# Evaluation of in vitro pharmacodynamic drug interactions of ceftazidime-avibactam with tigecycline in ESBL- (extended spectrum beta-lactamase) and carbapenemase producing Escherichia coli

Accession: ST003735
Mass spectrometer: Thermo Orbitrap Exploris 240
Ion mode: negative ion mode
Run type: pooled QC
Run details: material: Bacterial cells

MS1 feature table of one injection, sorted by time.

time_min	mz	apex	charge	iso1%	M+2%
4.99	61.0181	2.3e6	-	-	-
4.99	153.0655	1.4e6	1	4	-
4.99	363.1736	5.4e5	-	-	-
4.99	255.0696	4.6e5	-	-	-
4.99	305.9559	3.6e5	-	-	-
4.99	337.0893	3.1e5	1	11	-
4.99	268.0690	2.8e5	-	-	-
4.99	136.8634	2.4e5	-	-	-
4.99	376.1536	2.3e5	-	-	-
4.99	171.0891	1.8e5	-	-	-
4.99	346.0544	1.1e5	-	-	-
5.00	134.8663	2.7e5	-	-	-
5.00	357.1534	1.2e5	-	-	-
5.00	228.0506	1.0e5	-	-	-
5.01	227.1039	5.0e5	1	13	-
5.01	170.1226	2.4e5	-	-	-
5.02	130.0875	1.0e6	-	-	-
5.03	290.0996	1.7e5	-	-	-
5.04	106.0412	5.3e5	-	-	-
5.05	201.8483	9.4e4	-	-	-
5.06	141.0171	1.4e6	-	-	-
5.06	171.0954	9.5e5	-	-	-
5.06	170.8334	8.7e5	-	-	-
5.08	73.0296	8.0e5	-	-	-
5.09	61.0182	2.1e6	-	-	-
5.10	156.9911	3.8e5	-	-	-
5.10	330.1860	1.5e5	-	-	-
5.11	170.8334	1.2e6	-	-	-
5.11	132.8680	6.4e5	-	-	-
5.12	61.0182	2.1e6	-	-	-
5.13	136.1013	5.8e5	-	-	-
5.14	243.0624	3.3e5	-	-	-
5.15	61.0181	2.1e6	-	-	-
5.15	137.1011	1.2e5	-	-	-
5.17	141.0171	1.4e6	-	-	-
5.18	61.0182	2.2e6	-	-	-
5.18	170.8334	1.2e6	-	-	-
5.18	231.1352	9.0e4	-	-	-
5.20	61.0181	2.1e6	-	-	-
5.20	316.0788	9.0e4	-	-	-
5.22	279.1163	3.1e5	-	-	-
5.23	219.1077	7.5e5	-	-	-
5.23	132.8680	5.9e5	-	-	-
5.23	297.1984	2.7e5	-	-	-
5.23	343.1661	2.3e5	-	-	-
5.23	221.8007	1.9e5	-	-	-
5.23	225.7960	1.4e5	-	-	-
5.24	136.1013	8.6e5	-	-	-
5.24	89.0245	2.9e5	-	-	-
5.24	357.2074	1.5e5	1	17	13
5.25	235.0817	3.1e5	-	-	-
5.25	290.1813	1.6e5	1	11	-
5.25	313.1724	1.5e5	-	-	-
5.26	168.8365	9.4e5	-	-	-
5.26	212.0906	2.2e5	-	-	-
5.26	272.9685	1.7e5	-	-	-
5.26	179.0384	1.3e5	-	-	-
5.26	176.8263	9.5e4	-	-	-
5.27	137.0829	1.2e5	-	-	-
5.28	137.1079	1.2e5	-	-	-
5.29	61.0181	2.2e6	-	-	-
5.29	164.0580	1.2e5	-	-	-
5.31	282.2521	1.2e5	1	11	-
5.32	61.0182	2.1e6	-	-	-
5.34	132.8680	6.7e5	-	-	-
5.37	198.8534	9.5e4	-	-	-
5.38	170.8334	1.6e6	-	-	-
5.38	106.0412	6.5e5	-	-	-
5.39	141.0171	1.6e6	-	-	-
5.39	136.8634	1.8e5	-	-	-
5.40	197.8524	1.8e6	1	7	-
5.40	195.8554	1.6e6	-	-	-
5.40	176.8263	1.3e5	-	-	-
5.41	73.0296	6.6e5	-	-	-
5.42	61.0182	2.2e6	-	-	-
5.44	180.9238	1.9e5	-	-	-
5.45	197.8524	1.9e6	-	-	-
5.45	73.0296	6.2e5	-	-	-
5.45	224.8713	1.4e5	-	-	-
5.47	195.8554	1.7e6	-	-	-
5.47	156.9911	4.3e5	-	-	-
5.47	199.8513	3.0e5	-	-	-
5.47	171.8345	9.9e4	-	-	-
5.48	199.8494	4.7e5	1	15	70
5.50	61.0184	2.0e6	-	-	-
5.51	274.0934	6.1e5	-	-	-
5.51	73.0296	5.8e5	-	-	-
5.51	337.0894	4.9e5	1	13	2
5.52	227.1403	4.6e5	1	12	-
5.52	209.9492	4.0e5	-	-	-
5.53	222.8744	1.5e5	-	-	-
5.56	146.9661	2.0e6	-	-	-
5.57	61.0182	2.1e6	-	-	-
5.57	132.8680	6.4e5	-	-	-
5.57	156.9912	4.6e5	-	-	-
5.59	156.9910	4.5e5	-	-	-
5.60	136.8634	1.6e5	-	-	-
5.61	176.8263	1.2e5	-	-	-
5.63	106.0412	3.5e5	-	-	-
5.65	219.1078	7.4e5	-	-	-
5.65	136.1013	7.0e5	-	-	-
5.65	222.0823	2.3e5	-	-	-
5.65	155.0100	2.1e5	-	-	-
5.65	295.0939	9.7e4	-	-	-
5.66	61.0181	2.1e6	-	-	-
5.66	297.1984	2.0e5	-	-	-
5.66	136.1077	1.5e5	-	-	-
5.67	132.8680	6.2e5	-	-	-
5.67	111.0202	2.5e5	-	-	-
5.67	272.9686	2.2e5	-	-	-
5.67	357.2075	1.3e5	1	16	-
5.67	313.1725	1.3e5	-	-	-
5.68	168.8365	1.2e6	-	-	-
5.68	279.1163	3.7e5	1	12	13
5.68	343.1661	1.6e5	-	-	-
5.68	274.9661	9.0e4	-	-	-
5.69	136.1013	8.0e5	-	-	-
5.69	235.0817	3.1e5	-	-	-
5.70	170.8335	2.1e6	-	-	-
5.70	61.0183	2.0e6	-	-	-
5.70	197.8524	1.9e6	-	-	-
5.70	141.0171	1.4e6	-	-	-
5.70	270.9716	1.8e5	-	-	-
5.70	176.8264	1.3e5	-	-	-
5.70	212.0906	1.1e5	-	-	-
5.71	195.8554	1.6e6	-	-	-
5.71	106.0412	4.0e5	-	-	-
5.71	179.0383	1.3e5	-	-	-
5.71	319.0606	9.1e4	-	-	-
5.73	61.0182	2.1e6	-	-	-
5.73	168.8365	1.4e6	-	-	-
5.73	172.8304	1.0e6	1	11	44
5.73	170.0922	8.4e5	-	-	-
5.73	172.8322	2.7e5	-	-	-
5.75	162.9401	9.1e4	-	-	-
5.78	61.0183	2.0e6	-	-	-
5.79	141.0172	1.6e6	-	-	-
5.79	73.0296	5.3e5	-	-	-
5.80	127.0015	1.6e5	-	-	-
5.81	130.0875	8.7e5	-	-	-
5.81	156.9910	5.4e5	-	-	-
5.82	141.0171	1.7e6	-	-	-
5.83	296.0737	8.2e5	1	8	2
5.84	83.0252	3.6e5	-	-	-
5.84	136.8634	1.9e5	-	-	-
5.85	180.9237	3.1e5	-	-	-
5.86	106.0412	6.1e5	-	-	-
5.86	83.0251	4.6e5	-	-	-
5.86	269.0547	2.4e5	-	-	-
5.86	283.0287	1.1e5	-	-	-
5.87	136.8633	2.0e5	-	-	-
5.89	132.8680	7.9e5	-	-	-
5.89	233.0780	3.4e5	1	8	-
5.89	182.9217	1.2e5	-	-	-
5.89	143.0464	1.0e5	-	-	-
5.93	83.0252	4.1e5	-	-	-
5.96	61.0181	2.0e6	-	-	-
5.96	141.0171	1.7e6	-	-	-
5.97	176.0930	1.8e6	1	8	-
5.97	154.0578	9.1e5	-	-	-
5.98	61.0182	2.0e6	-	-	-
5.99	217.0032	7.9e5	1	8	-
5.99	136.8633	2.1e5	-	-	-
6.00	89.0245	6.9e5	-	-	-
6.00	134.8663	2.2e5	-	-	-
6.00	102.0562	1.8e5	1	6	-
6.01	132.8680	8.1e5	-	-	-
6.01	235.9739	3.3e5	-	-	-
6.01	202.0292	1.6e5	-	-	-
6.01	213.1247	1.3e5	-	-	-
6.02	73.0296	4.8e5	-	-	-
6.03	217.1195	2.0e5	1	11	-
6.04	234.9760	2.6e5	-	-	-
6.04	187.1090	2.6e5	1	9	-
6.04	136.8634	2.1e5	-	-	-
6.04	223.7986	1.9e5	-	-	-
6.05	141.0171	1.8e6	-	-	-
6.05	240.9698	4.8e5	-	-	-
6.05	242.9666	2.8e5	-	-	-
6.05	244.9655	1.8e5	-	-	-
6.06	106.0412	2.9e5	-	-	-
6.08	156.9911	5.3e5	-	-	-
6.08	236.9715	1.1e5	-	-	-
6.09	170.8335	1.5e6	-	-	-
6.11	168.8365	1.4e6	-	-	-
6.11	78.9190	2.9e5	-	-	-
6.12	80.9169	3.8e5	-	-	-
6.13	176.8263	1.7e5	-	-	-
6.14	141.0171	1.7e6	-	-	-
6.14	218.7784	1.0e6	1	8	35
6.14	170.0921	5.6e5	-	-	-
6.14	220.7670	3.4e5	-	-	-
6.14	106.0412	3.0e5	-	-	-
6.14	245.7983	2.9e5	-	-	-
6.14	169.8498	2.0e5	-	-	-
6.14	65.0146	1.8e5	-	-	-
6.15	212.7860	1.7e6	-	-	-
6.15	260.7306	1.5e6	1	7	59
6.15	258.7331	1.4e6	-	-	-
6.15	241.8024	1.0e6	1	4	74
6.15	222.7650	7.1e5	-	-	-
6.15	239.8049	5.5e5	-	-	-
6.15	256.7355	5.3e5	-	-	-
6.15	224.7631	5.2e5	-	-	-
6.15	264.7264	3.2e5	-	-	-
6.15	304.6805	2.6e5	1	5	70
6.15	285.7522	1.9e5	-	-	-
6.15	302.6828	1.7e5	-	-	-
6.15	287.7498	1.6e5	1	11	68
6.15	226.7612	1.1e5	-	-	-
6.16	61.0182	2.1e6	-	-	-
6.16	80.9169	4.0e5	-	-	-
6.16	78.9190	3.9e5	-	-	-
6.16	167.8518	1.4e5	-	-	-
6.16	165.8947	8.9e4	-	-	-
6.16	163.8967	8.8e4	-	-	-
6.17	176.8263	2.1e5	-	-	-
6.17	331.8743	2.1e5	-	-	-
6.18	168.8365	2.0e6	-	-	-
6.18	178.8156	1.0e6	-	-	-
6.18	176.8175	7.2e5	-	-	-
6.18	333.8718	3.9e5	1	8	80
6.18	180.8132	3.6e5	-	-	-
6.18	337.8675	1.1e5	-	-	-
6.18	182.8107	8.9e4	-	-	-
6.20	282.0846	1.1e6	1	11	-
6.23	296.0693	2.4e5	-	-	-
6.23	312.0469	9.7e4	-	-	-
6.24	73.0296	4.5e5	-	-	-
6.24	179.0383	1.1e5	-	-	-
6.24	346.0273	9.7e4	-	-	-
6.25	289.9216	1.4e6	1	8	46
6.25	287.9246	1.0e6	-	-	-
6.25	236.0608	5.3e5	-	-	-
6.25	356.1721	1.7e5	-	-	-
6.25	347.0789	1.6e5	-	-	-
6.25	283.9077	1.6e5	-	-	-
6.25	212.0164	1.5e5	-	-	-
6.25	281.9108	1.2e5	-	-	-
6.26	61.0181	2.1e6	-	-	-
6.26	293.9174	2.7e5	-	-	-
6.26	136.8634	2.3e5	-	-	-
6.26	314.9437	9.1e4	-	-	-
6.27	132.8680	8.5e5	-	-	-
6.27	153.0544	4.6e5	-	-	-
6.27	176.8263	3.0e5	-	-	-
6.27	153.0608	1.6e5	1	16	48
6.27	391.1136	1.1e5	-	-	-
6.27	105.0510	1.0e5	-	-	-
6.28	148.0440	9.8e5	1	6	6
6.28	172.8323	3.7e5	-	-	-
6.28	331.1048	2.8e5	-	-	-
6.29	239.0354	3.9e5	-	-	-
6.29	254.0803	1.4e5	1	13	33
6.29	162.9401	9.7e4	-	-	-
6.30	61.0183	2.0e6	-	-	-
6.30	281.0992	1.5e6	1	10	2
6.30	134.8651	4.2e5	-	-	-
6.30	252.0348	2.4e5	-	-	-
6.30	353.9679	2.3e5	-	-	-
6.30	88.0405	1.0e5	-	-	-
6.30	437.2149	9.1e4	-	-	-
6.31	351.9708	1.9e5	-	-	-
6.32	355.9656	1.5e5	-	-	-
6.34	61.0182	2.1e6	-	-	-
6.35	89.0245	1.3e6	-	-	-
6.35	170.0921	4.7e5	-	-	-
6.38	197.8524	2.1e6	-	-	-
6.38	195.8554	1.9e6	-	-	-
6.39	136.8634	1.7e5	-	-	-
6.40	61.0182	2.1e6	-	-	-
6.41	141.0171	2.0e6	-	-	-
6.41	156.9911	5.6e5	-	-	-
6.42	61.0182	2.1e6	-	-	-
6.44	132.8680	6.2e5	-	-	-
6.45	61.0182	2.1e6	-	-	-
6.45	175.8285	1.3e5	-	-	-
6.47	195.8554	2.2e6	-	-	-
6.47	132.8680	6.3e5	-	-	-
6.48	201.8484	4.1e5	-	-	-
6.48	223.7986	1.1e5	-	-	-
6.49	176.8263	5.7e5	-	-	-
6.51	61.0182	1.9e6	-	-	-
6.52	89.0245	1.1e6	-	-	-
6.52	156.9911	5.5e5	-	-	-
6.52	221.8007	1.0e5	-	-	-
6.53	61.0182	2.1e6	-	-	-
6.53	171.8345	4.3e5	-	-	-
6.53	328.0456	1.0e5	-	-	-
6.56	73.0296	5.3e5	-	-	-
6.57	156.9911	5.2e5	-	-	-
6.57	160.0617	1.1e5	-	-	-
6.58	61.0182	2.1e6	-	-	-
6.58	180.9238	1.1e5	-	-	-
6.59	173.8314	3.8e5	-	-	-
6.60	61.0181	2.1e6	-	-	-
6.60	198.8534	1.0e5	1	10	75
6.61	106.0412	3.2e5	-	-	-
6.63	61.0182	2.1e6	-	-	-
6.63	156.9911	5.0e5	-	-	-
6.63	121.0886	3.9e5	-	-	-
6.65	61.0182	2.0e6	-	-	-
6.67	61.0183	2.0e6	-	-	-
6.67	106.0412	8.2e5	-	-	-
6.67	83.0252	5.6e5	-	-	-
6.67	65.0146	4.0e5	-	-	-
6.67	91.0303	1.2e5	-	-	-
6.67	109.0409	1.1e5	-	-	-
6.68	73.0296	5.9e5	-	-	-
6.68	127.0015	2.0e5	-	-	-
6.70	146.9662	1.6e6	-	-	-
6.70	89.0245	8.3e5	-	-	-
6.71	116.0719	2.4e5	-	-	-
6.72	121.0886	1.4e6	-	-	-
6.73	73.0296	6.4e5	-	-	-
6.75	61.0182	2.0e6	-	-	-
6.75	171.8344	2.3e5	-	-	-
6.75	173.8314	2.1e5	-	-	-
6.76	132.8680	5.8e5	-	-	-
6.76	288.1931	3.6e5	1	13	-
6.77	61.0181	2.1e6	-	-	-
6.77	156.9911	4.5e5	-	-	-
6.77	264.1486	2.4e5	1	15	33
6.77	291.1676	1.4e5	1	16	-
6.78	106.0412	4.4e5	-	-	-
6.79	89.0245	8.2e5	-	-	-
6.79	136.8634	1.5e5	-	-	-
6.81	134.8950	4.7e5	-	-	-
6.82	146.9661	1.5e6	-	-	-
6.82	73.0296	6.8e5	-	-	-
6.84	61.0182	2.0e6	-	-	-
6.84	213.1247	3.3e5	1	13	-
6.85	203.0918	3.3e5	-	-	-
6.87	219.0657	1.3e5	-	-	-
6.88	61.0182	2.0e6	-	-	-
6.88	83.0252	4.0e5	-	-	-
6.89	146.9661	1.5e6	-	-	-
6.89	155.0020	3.1e5	-	-	-
6.89	172.8324	2.6e5	-	-	-
6.90	73.0296	7.3e5	1	4	-
6.91	120.0853	4.5e5	-	-	-
6.92	106.0412	4.9e5	1	5	-
6.92	65.0146	2.7e5	-	-	-
6.92	119.9472	1.7e5	-	-	-
6.92	136.8634	1.4e5	-	-	-
6.92	91.0303	8.8e4	-	-	-
6.94	134.8948	8.9e5	-	-	-
6.94	136.8919	3.1e5	-	-	-
6.94	356.1721	1.6e5	-	-	-
6.94	143.0352	1.1e5	-	-	-
6.94	135.8950	1.1e5	-	-	-
6.97	61.0182	2.0e6	-	-	-
6.97	146.9661	1.4e6	-	-	-
6.97	171.0664	6.0e5	-	-	-
6.97	194.9061	1.9e5	-	-	-
6.97	173.8314	1.4e5	-	-	-
6.97	179.0383	1.1e5	-	-	-
6.99	61.0183	2.0e6	-	-	-
6.99	168.8365	1.8e6	-	-	-
6.99	116.9287	1.2e5	-	-	-
7.01	106.0412	4.3e5	-	-	-
7.01	155.0020	3.0e5	-	-	-
7.01	103.0402	1.4e5	-	-	-
7.01	190.8595	1.2e5	-	-	-
7.02	141.0171	1.5e6	-	-	-
7.02	171.0665	1.3e6	1	7	1
7.02	156.9911	4.3e5	-	-	-
7.02	209.9492	3.5e5	1	14	14
7.02	165.8376	2.3e5	-	-	-
7.02	163.8406	2.1e5	-	-	-
7.02	167.8369	2.0e5	-	-	-
7.02	169.8340	1.7e5	-	-	-
7.03	208.9348	3.8e5	-	-	-
7.03	286.9121	1.8e5	-	-	-
7.03	235.9538	1.0e5	-	-	-
7.03	232.9249	9.7e4	-	-	-
7.04	171.8344	1.8e5	-	-	-
7.04	210.9318	1.6e5	-	-	-
7.05	158.9394	1.2e5	-	-	-
7.06	132.8680	6.5e5	-	-	-
7.07	137.1047	4.7e5	-	-	-
7.07	136.8634	1.7e5	-	-	-
7.07	179.0383	1.2e5	-	-	-
7.09	187.0101	1.6e5	1	9	15
7.10	132.8680	6.9e5	-	-	-
7.11	119.0730	2.2e6	-	-	-
7.11	61.0182	2.1e6	-	-	-
7.12	121.0886	2.2e6	-	-	-
7.12	114.0562	1.8e6	-	-	-
7.14	61.0182	2.1e6	-	-	-
7.15	261.0847	1.6e5	-	-	-
7.16	267.1465	1.0e5	-	-	-
7.16	125.9006	9.3e4	-	-	-
7.17	171.8345	5.7e5	-	-	-
7.17	258.9327	1.2e5	-	-	-
7.17	196.0594	1.1e5	-	-	-
7.17	256.0680	9.3e4	-	-	-
7.18	156.9911	8.5e5	-	-	-
7.18	249.9201	4.0e5	1	9	36
7.18	202.0265	3.9e5	1	15	-
